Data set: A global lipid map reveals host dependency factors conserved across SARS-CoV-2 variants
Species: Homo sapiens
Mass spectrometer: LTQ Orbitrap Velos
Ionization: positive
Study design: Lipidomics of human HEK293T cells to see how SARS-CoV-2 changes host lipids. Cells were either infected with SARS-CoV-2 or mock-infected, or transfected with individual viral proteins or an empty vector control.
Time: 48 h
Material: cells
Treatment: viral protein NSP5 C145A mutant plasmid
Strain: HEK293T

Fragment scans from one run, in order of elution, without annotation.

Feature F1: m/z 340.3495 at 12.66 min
(158.1184, 4)
(256.2648, 16)
(257.2681, 47)
(258.2710, 10)
(340.3541, 100)

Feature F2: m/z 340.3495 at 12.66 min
(158.0884, 11)
(256.2885, 35)
(257.3036, 100)
(258.3040, 20)

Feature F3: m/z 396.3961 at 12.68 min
(195.1273, 40)
(257.8312, 46)
(298.2537, 46)
(309.8409, 44)
(317.9283, 51)
(336.3289, 100)
(339.9214, 52)

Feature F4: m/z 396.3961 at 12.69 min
(87.0905, 9)
(112.1026, 18)
(200.0863, 25)
(203.2516, 10)
(260.2276, 32)
(277.2299, 24)
(310.8451, 19)
(312.3231, 8)
(313.9428, 11)
(343.2451, 7)
(360.3689, 8)
(369.1161, 10)
(378.4457, 100)
(379.2966, 47)

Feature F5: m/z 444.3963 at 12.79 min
(282.9243, 8)
(302.3203, 8)
(310.3100, 7)
(320.1732, 8)
(325.9370, 9)
(328.2259, 12)
(363.2158, 11)
(385.3251, 11)
(386.3063, 34)
(388.4009, 22)
(403.1921, 8)
(426.3369, 100)
(427.3770, 52)
(435.6964, 12)

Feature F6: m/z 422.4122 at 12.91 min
(284.3209, 23)
(306.3425, 34)
(310.2749, 26)
(323.2870, 22)
(340.9751, 36)
(361.7322, 18)
(363.3533, 29)
(364.3231, 53)
(365.3128, 64)
(386.2585, 24)
(395.2007, 25)
(403.7933, 17)
(404.4686, 88)
(405.4977, 100)

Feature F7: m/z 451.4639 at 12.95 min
(279.3188, 9)
(282.7430, 12)
(285.3479, 8)
(293.3611, 7)
(320.2438, 11)
(349.1982, 7)
(369.2718, 24)
(390.9843, 27)
(393.4337, 32)
(407.4445, 7)
(409.4226, 9)
(419.4080, 9)
(433.3446, 100)
(434.3316, 22)

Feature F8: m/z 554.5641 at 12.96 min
(240.2111, 16)
(308.2169, 5)
(309.3101, 8)
(453.4816, 100)
(467.4138, 8)
(472.3586, 4)
(493.5054, 3)
(536.5405, 72)
(537.5109, 25)

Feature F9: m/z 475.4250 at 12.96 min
(110.9578, 6)
(293.2278, 100)
(341.3982, 8)
(356.9921, 10)
(363.1801, 10)
(391.3985, 6)
(392.9669, 8)
(406.9692, 5)
(417.3674, 18)
(419.2613, 9)
(430.3082, 8)
(457.6668, 24)
(458.4897, 20)
(466.7879, 6)

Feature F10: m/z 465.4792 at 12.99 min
(186.9474, 21)
(299.2024, 22)
(377.3907, 26)
(378.3637, 20)
(383.3305, 100)
(387.0376, 44)
(392.4814, 20)
(405.4000, 61)
(407.4203, 39)
(408.3793, 18)
(419.4947, 45)
(423.9500, 22)
(448.4661, 76)
(455.7087, 21)

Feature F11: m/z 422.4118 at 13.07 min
(154.9641, 36)
(233.2865, 17)
(240.2585, 60)
(272.1282, 25)
(277.0949, 21)
(327.3226, 28)
(334.2541, 49)
(344.3681, 20)
(362.0379, 24)
(364.4356, 24)
(376.2583, 37)
(390.4092, 21)
(404.4692, 84)
(405.4315, 100)

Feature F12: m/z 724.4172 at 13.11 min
(315.2461, 5)
(343.1876, 27)
(419.2026, 100)
(419.8200, 3)
(421.2916, 3)
(447.2263, 4)
(495.2564, 16)
(497.3187, 11)
(498.3883, 4)
(523.3005, 23)
(525.3590, 13)
(601.3403, 43)
(706.7809, 4)
(707.5755, 7)

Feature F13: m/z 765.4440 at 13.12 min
(459.3039, 30)
(467.4217, 26)
(475.4081, 19)
(553.3275, 27)
(580.3502, 24)
(623.2711, 26)
(624.5643, 35)
(683.7956, 18)
(697.1993, 28)
(707.4482, 36)
(708.4714, 18)
(721.3582, 18)
(746.5336, 75)
(747.6426, 100)

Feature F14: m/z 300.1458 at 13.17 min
(106.0655, 1)
(129.1369, 1)
(131.0053, 1)
(268.2648, 34)
(268.2910, 1)
(269.2676, 11)
(270.2128, 1)
(282.2432, 2)
(282.2804, 5)
(283.2841, 2)
(300.1458, 100)

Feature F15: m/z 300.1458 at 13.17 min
(268.3135, 100)
(269.3741, 16)
(282.4259, 32)
(283.4090, 9)

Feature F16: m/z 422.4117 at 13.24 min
(154.9817, 18)
(194.2281, 23)
(210.9404, 20)
(222.1758, 22)
(276.1387, 31)
(291.0526, 23)
(325.3141, 19)
(337.1501, 46)
(340.3175, 22)
(363.1426, 25)
(377.4228, 17)
(378.3343, 23)
(386.3828, 45)
(405.4541, 100)

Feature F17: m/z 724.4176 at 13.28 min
(315.1798, 2)
(343.1657, 29)
(419.2023, 100)
(447.1756, 5)
(495.2167, 17)
(497.3276, 4)
(523.2794, 23)
(525.2628, 4)
(601.2880, 33)
(603.0765, 3)
(629.3980, 3)
(705.9461, 2)
(707.2209, 9)

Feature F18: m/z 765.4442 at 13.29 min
(183.9835, 100)
(185.1247, 38)
(186.1569, 13)
(409.2236, 16)
(463.3797, 17)
(603.4261, 18)
(661.6019, 13)
(680.2347, 16)
(683.3115, 15)
(705.6584, 12)
(707.4113, 44)
(731.5672, 24)
(746.7017, 39)
(747.5548, 76)

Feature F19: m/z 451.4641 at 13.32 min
(286.2554, 7)
(295.2009, 8)
(313.3827, 6)
(337.2647, 6)
(345.4224, 7)
(367.3486, 12)
(368.3554, 14)
(369.3185, 38)
(391.2987, 9)
(393.4699, 8)
(409.2365, 11)
(423.4200, 7)
(433.4536, 100)
(434.2822, 12)

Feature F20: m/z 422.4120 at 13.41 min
(121.1429, 15)
(164.1788, 12)
(195.1775, 12)
(240.2414, 24)
(261.2040, 12)
(266.3105, 18)
(341.1228, 18)
(346.3181, 16)
(363.1335, 18)
(364.3914, 10)
(372.2914, 12)
(394.4625, 20)
(404.3203, 97)
(405.3879, 100)

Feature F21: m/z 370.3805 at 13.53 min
(97.1261, 6)
(106.0854, 6)
(135.0716, 6)
(227.1208, 100)
(247.1799, 8)
(256.1692, 6)
(285.3586, 9)
(301.1535, 7)
(302.1852, 7)
(306.2436, 6)
(309.2746, 8)
(310.3200, 26)
(352.3440, 75)
(353.3185, 98)

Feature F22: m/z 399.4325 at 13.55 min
(199.0731, 40)
(329.7119, 21)
(338.3433, 42)
(339.3458, 100)

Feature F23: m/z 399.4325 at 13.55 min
(87.1099, 4)
(101.0904, 6)
(129.0228, 5)
(199.1220, 19)
(255.1976, 28)
(273.3295, 4)
(299.1709, 100)
(313.3172, 9)
(317.1968, 4)
(333.3953, 8)
(338.3125, 27)
(353.3811, 4)
(381.3897, 40)
(382.3139, 13)

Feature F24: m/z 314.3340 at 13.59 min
(109.1422, 3)
(143.1427, 2)
(206.1989, 4)
(222.0393, 7)
(228.1878, 2)
(239.2499, 12)
(254.2487, 3)
(257.3179, 5)
(269.3237, 100)
(285.0912, 3)
(296.3456, 18)
(297.1249, 4)

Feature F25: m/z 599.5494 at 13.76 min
(102.1283, 16)
(240.2331, 68)
(251.2322, 7)
(253.2644, 7)
(271.2772, 7)
(273.7256, 7)
(341.3184, 36)
(342.3029, 19)
(355.2964, 48)
(359.3284, 43)
(373.3099, 14)
(476.8228, 7)
(523.4944, 10)
(541.4959, 100)

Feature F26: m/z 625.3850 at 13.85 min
(181.1303, 3)
(268.2656, 3)
(338.3510, 2)
(339.4219, 17)
(340.3360, 9)
(341.3972, 4)
(351.9379, 4)
(462.5350, 4)
(464.2402, 100)
(543.3005, 5)
(567.5519, 10)
(603.3754, 3)
(607.0381, 6)
(607.6417, 4)

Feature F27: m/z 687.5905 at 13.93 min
(240.2166, 29)
(253.2961, 3)
(305.2829, 2)
(311.3347, 2)
(355.2927, 100)
(399.4456, 3)
(417.4590, 2)
(443.5255, 3)
(461.4897, 2)
(487.4690, 33)
(488.5249, 17)
(505.4078, 23)
(669.6302, 10)

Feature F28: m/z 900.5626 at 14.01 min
(566.4393, 11)
(678.8320, 17)
(689.7010, 14)
(749.6792, 15)
(782.8345, 12)
(787.6588, 28)
(815.3845, 56)
(840.6645, 100)
(842.0312, 29)
(856.0496, 47)
(857.8214, 18)
(881.7137, 13)
(882.7517, 20)
(884.3461, 15)

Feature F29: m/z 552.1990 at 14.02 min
(222.1139, 14)
(277.1360, 13)
(279.2639, 13)
(296.7288, 12)
(432.3938, 12)
(466.6524, 15)
(467.4946, 13)
(484.1671, 12)
(492.5347, 11)
(494.5522, 32)
(496.2312, 11)
(533.8163, 35)
(534.7430, 100)
(535.6385, 72)

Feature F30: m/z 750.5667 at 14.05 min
(183.9662, 100)
(364.2462, 3)
(496.1876, 3)
(663.5027, 4)
(692.5541, 2)
(731.7792, 3)
(732.5545, 13)
(733.4115, 4)

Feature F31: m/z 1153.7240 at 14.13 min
(369.1273, 18)
(586.6054, 38)
(615.4626, 29)
(622.1211, 27)
(779.6508, 19)
(791.4300, 29)
(806.3752, 27)
(846.5231, 18)
(928.7700, 20)
(983.3967, 29)
(1037.7971, 25)
(1068.7076, 29)
(1095.7494, 65)
(1135.6636, 100)

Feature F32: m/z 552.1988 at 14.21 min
(252.0898, 23)
(280.1432, 20)
(371.1960, 97)
(401.8164, 30)
(414.3128, 17)
(439.3831, 19)
(445.2520, 41)
(467.2446, 20)
(490.1385, 29)
(496.2780, 20)
(507.6180, 19)
(533.6586, 90)
(534.5472, 43)
(535.5862, 100)

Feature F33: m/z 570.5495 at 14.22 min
(121.0868, 6)
(123.1258, 6)
(135.0964, 8)
(144.0417, 4)
(149.1486, 8)
(153.1852, 4)
(163.1935, 6)
(225.1845, 60)
(254.2770, 17)
(272.3019, 100)
(371.3214, 11)
(514.6168, 4)
(552.4763, 12)
(553.4928, 25)

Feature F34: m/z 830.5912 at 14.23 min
(570.6855, 62)
(571.6573, 100)
(645.6273, 65)
(732.6478, 29)
(743.0704, 37)
(743.7583, 45)
(748.7238, 37)
(770.8459, 46)
(771.9684, 52)
(772.6957, 31)
(787.7434, 29)
(812.7304, 45)
(813.6082, 48)
(830.5890, 84)

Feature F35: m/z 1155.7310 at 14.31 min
(299.2273, 20)
(546.9750, 24)
(576.0861, 22)
(749.4341, 42)
(798.7294, 19)
(1016.6728, 30)
(1028.8672, 28)
(1073.4841, 55)
(1095.9366, 32)
(1097.5256, 100)
(1118.6000, 25)
(1123.9996, 48)
(1137.7424, 68)
(1144.5751, 36)

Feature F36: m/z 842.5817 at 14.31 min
(404.0518, 19)
(459.2958, 19)
(463.3367, 100)
(485.2156, 61)
(487.4030, 74)
(505.3451, 62)
(728.5732, 27)
(760.3245, 23)
(764.6158, 24)
(782.5369, 28)
(783.6811, 24)
(823.7092, 32)
(824.5380, 33)
(825.5731, 74)

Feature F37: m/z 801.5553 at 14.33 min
(121.0653, 6)
(146.9828, 10)
(176.9523, 6)
(184.0739, 100)
(185.0784, 10)
(193.8406, 6)
(219.1753, 36)
(238.9541, 6)
(277.7463, 6)
(557.4720, 6)
(616.5083, 8)
(617.5151, 17)
(618.5021, 34)
(742.5133, 10)

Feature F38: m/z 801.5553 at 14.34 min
(184.0087, 17)
(203.1436, 11)
(219.1190, 100)
(616.6270, 9)
(617.4961, 16)
(618.5813, 8)
(728.4977, 7)
(740.6790, 29)
(741.5284, 76)
(742.5693, 81)
(782.9174, 9)
(783.5594, 10)
(784.5815, 5)
(801.5533, 8)

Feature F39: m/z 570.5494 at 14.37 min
(121.0620, 6)
(123.0574, 6)
(135.0714, 7)
(137.1140, 7)
(149.0260, 6)
(225.1336, 54)
(254.2447, 23)
(272.2484, 100)
(328.3799, 18)
(371.3410, 4)
(496.5502, 14)
(512.3496, 10)
(552.4926, 7)
(553.5083, 13)

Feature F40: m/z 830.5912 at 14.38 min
(283.2180, 44)
(451.1442, 33)
(523.5332, 47)
(524.6800, 37)
(570.6556, 91)
(571.6382, 83)
(645.5883, 80)
(743.5987, 41)
(748.8799, 46)
(770.7276, 33)
(771.6865, 59)
(772.7593, 97)
(812.7022, 100)
(813.6852, 55)

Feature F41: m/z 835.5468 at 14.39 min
(120.9667, 10)
(168.0273, 26)
(266.0048, 100)
(272.2974, 3)
(570.5494, 29)
(592.5330, 5)

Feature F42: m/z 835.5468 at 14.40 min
(265.9444, 100)
(546.2160, 3)
(570.5167, 59)
(592.5891, 8)
(690.5432, 21)
(737.6510, 13)
(747.5824, 2)
(817.5449, 3)

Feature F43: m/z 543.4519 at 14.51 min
(265.2244, 4)
(316.2439, 94)
(317.2149, 8)
(344.3154, 100)
(345.3815, 17)
(376.4467, 4)
(457.8802, 3)
(461.3790, 3)
(483.2477, 5)
(485.4192, 6)
(525.3148, 11)
(526.3876, 7)

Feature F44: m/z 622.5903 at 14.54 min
(268.3293, 2)
(338.4107, 10)
(467.3504, 3)
(503.3810, 18)
(520.4338, 6)
(521.4589, 100)
(522.4256, 3)
(540.6234, 2)
(541.4316, 2)
(562.2307, 2)
(604.3809, 7)
(605.4503, 7)

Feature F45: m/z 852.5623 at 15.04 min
(94.0228, 4)
(120.0108, 5)
(184.0741, 100)
(194.9421, 4)
(245.7278, 4)
(286.9916, 67)
(295.7773, 4)
(334.9308, 4)
(356.3526, 6)
(393.9295, 4)
(545.4595, 5)
(635.9028, 4)
(765.4484, 17)
(787.6708, 4)

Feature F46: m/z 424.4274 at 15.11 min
(105.1335, 17)
(109.0866, 14)
(225.1605, 70)
(229.2084, 12)
(301.2287, 100)
(328.1613, 19)
(329.2316, 24)
(338.4094, 10)
(344.2696, 16)
(350.4352, 10)
(364.4180, 31)
(366.3738, 25)
(410.3816, 9)
(415.8354, 11)

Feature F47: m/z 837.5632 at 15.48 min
(417.2804, 7)
(556.2184, 10)
(567.3253, 7)
(577.6622, 7)
(650.7761, 23)
(652.6566, 100)
(707.5843, 7)
(749.4883, 8)
(763.5457, 13)
(777.6944, 8)
(791.6301, 10)
(792.5960, 10)
(819.0570, 21)
(819.9870, 20)

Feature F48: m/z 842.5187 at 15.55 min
(265.9585, 100)
(577.5203, 53)
(599.6405, 7)
(697.5173, 20)
(744.5527, 13)

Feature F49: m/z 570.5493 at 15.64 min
(121.1415, 5)
(123.0535, 5)
(125.0860, 4)
(135.1218, 8)
(137.1835, 4)
(149.0535, 7)
(151.1842, 4)
(153.1620, 3)
(207.2522, 4)
(225.1494, 49)
(254.3128, 20)
(271.3264, 6)
(272.3042, 100)
(328.3714, 13)

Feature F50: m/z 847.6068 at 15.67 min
(459.2437, 39)
(506.3940, 32)
(509.3066, 100)
(565.4756, 39)
(604.5781, 68)
(662.7245, 63)
(706.4702, 29)
(760.6817, 42)
(765.4726, 32)
(773.6137, 32)
(789.6296, 92)
(828.9014, 35)
(829.6932, 46)
(832.0997, 31)

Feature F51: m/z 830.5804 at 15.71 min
(208.1110, 9)
(565.6498, 10)
(570.6370, 24)
(571.6329, 19)
(588.4287, 9)
(645.6714, 27)
(743.5654, 100)
(744.6052, 11)
(745.5638, 11)
(771.5413, 20)
(772.5096, 15)
(801.4849, 13)
(811.7877, 19)
(812.7716, 21)

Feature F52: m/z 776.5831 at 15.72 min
(184.0164, 41)
(504.3944, 49)
(522.3663, 100)
(593.5386, 4)
(717.4677, 17)
(758.5994, 8)
(759.6852, 13)

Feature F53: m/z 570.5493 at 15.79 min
(121.0935, 10)
(125.1449, 8)
(135.1222, 19)
(136.1636, 4)
(137.1442, 10)
(149.0841, 16)
(153.1246, 9)
(158.1843, 5)
(172.2188, 6)
(225.2249, 100)
(226.2349, 5)
(328.3433, 28)
(496.6651, 29)
(514.6617, 6)

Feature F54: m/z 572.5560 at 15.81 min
(123.1391, 10)
(135.0822, 10)
(137.0544, 11)
(225.1782, 47)
(226.1776, 38)
(227.2854, 9)
(254.2564, 18)
(255.2688, 23)
(272.2401, 77)
(273.2577, 100)
(274.2886, 29)
(329.2725, 17)
(497.5361, 14)
(498.5377, 11)

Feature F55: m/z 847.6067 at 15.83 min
(222.0877, 32)
(283.2274, 39)
(284.0487, 13)
(461.4863, 12)
(506.5118, 13)
(626.6963, 11)
(648.5230, 32)
(745.6256, 12)
(746.5162, 27)
(747.4654, 10)
(789.5701, 100)
(819.8212, 11)
(829.7109, 13)
(830.7218, 17)

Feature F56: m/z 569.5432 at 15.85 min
(135.0407, 13)
(137.1488, 6)
(149.1197, 7)
(225.1725, 46)
(253.2253, 20)
(271.2347, 100)
(299.2892, 11)
(327.3828, 11)
(341.2574, 9)
(355.3358, 5)
(383.2731, 8)
(401.3460, 9)
(495.5014, 12)
(551.4135, 5)

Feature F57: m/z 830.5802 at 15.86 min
(184.0663, 21)
(518.2983, 12)
(565.6737, 10)
(570.5508, 77)
(645.6954, 14)
(677.5101, 9)
(690.5521, 9)
(743.5000, 100)
(744.5189, 12)
(754.5409, 13)
(771.3891, 18)
(772.5571, 81)
(812.5350, 32)
(813.3201, 10)

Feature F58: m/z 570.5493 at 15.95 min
(121.0874, 5)
(123.0363, 7)
(134.9565, 11)
(137.1348, 5)
(149.0940, 8)
(225.1587, 53)
(226.2029, 11)
(254.2935, 21)
(255.2228, 9)
(272.3338, 100)
(273.3078, 54)
(328.3871, 12)
(329.3620, 7)
(496.6911, 5)

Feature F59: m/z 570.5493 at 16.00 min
(121.0809, 6)
(123.1471, 5)
(135.0914, 9)
(137.1691, 4)
(149.1929, 6)
(225.1776, 46)
(254.2828, 20)
(268.3054, 5)
(272.3315, 100)
(328.3435, 14)
(341.3842, 7)
(384.3874, 4)
(401.3693, 4)
(496.5496, 10)

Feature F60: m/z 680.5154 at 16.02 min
(184.0741, 100)
(185.0777, 30)
(186.0785, 13)
